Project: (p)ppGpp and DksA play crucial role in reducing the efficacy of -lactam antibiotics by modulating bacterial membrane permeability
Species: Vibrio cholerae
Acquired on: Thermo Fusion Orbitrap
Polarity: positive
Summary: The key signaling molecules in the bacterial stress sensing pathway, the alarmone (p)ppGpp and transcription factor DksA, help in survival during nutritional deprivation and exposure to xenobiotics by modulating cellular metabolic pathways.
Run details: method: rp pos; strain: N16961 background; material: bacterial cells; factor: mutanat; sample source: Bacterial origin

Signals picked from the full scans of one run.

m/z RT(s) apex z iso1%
281.0513 348 4.2e3 - -
556.3216 350 3.8e4 2 60
302.2075 350 3.4e4 - -
198.9849 350 2.8e4 - -
460.2404 350 1.8e4 - -
557.2931 350 1.3e4 - -
334.1973 350 8.5e3 - -
181.0841 350 5.5e3 - -
234.9462 350 4.4e3 - -
343.7079 352 4.3e4 2 22
350.6198 352 2.8e4 - -
371.7182 352 2.4e4 - -
474.2559 352 1.8e4 - -
180.1363 352 1.6e4 - -
213.1486 352 9.3e3 - -
229.0683 352 8.8e3 - -
284.9286 352 5.5e3 - -
173.9849 352 5.0e3 - -
131.9615 352 4.8e3 - -
229.1436 352 4.2e3 - -
169.1223 354 1.8e4 - -
286.1762 354 1.3e4 - -
423.1877 354 1.0e4 - -
280.9937 354 8.5e3 - -
392.2878 354 6.4e3 - -
112.0758 354 6.1e3 - -
185.0057 354 5.0e3 - -
394.1974 355 3.9e4 - -
130.1591 355 1.2e4 - -
358.1976 355 8.3e3 - -
356.0696 355 6.0e3 - -
187.0714 355 5.7e3 - -
81.0172 355 5.2e3 - -
241.2044 355 4.9e3 - -
137.0296 355 4.2e3 - -
299.1264 357 6.7e3 - -
241.1799 357 5.8e3 - -
237.0793 359 3.6e4 - -
271.0813 359 1.1e4 - -
257.2112 359 5.6e3 - -
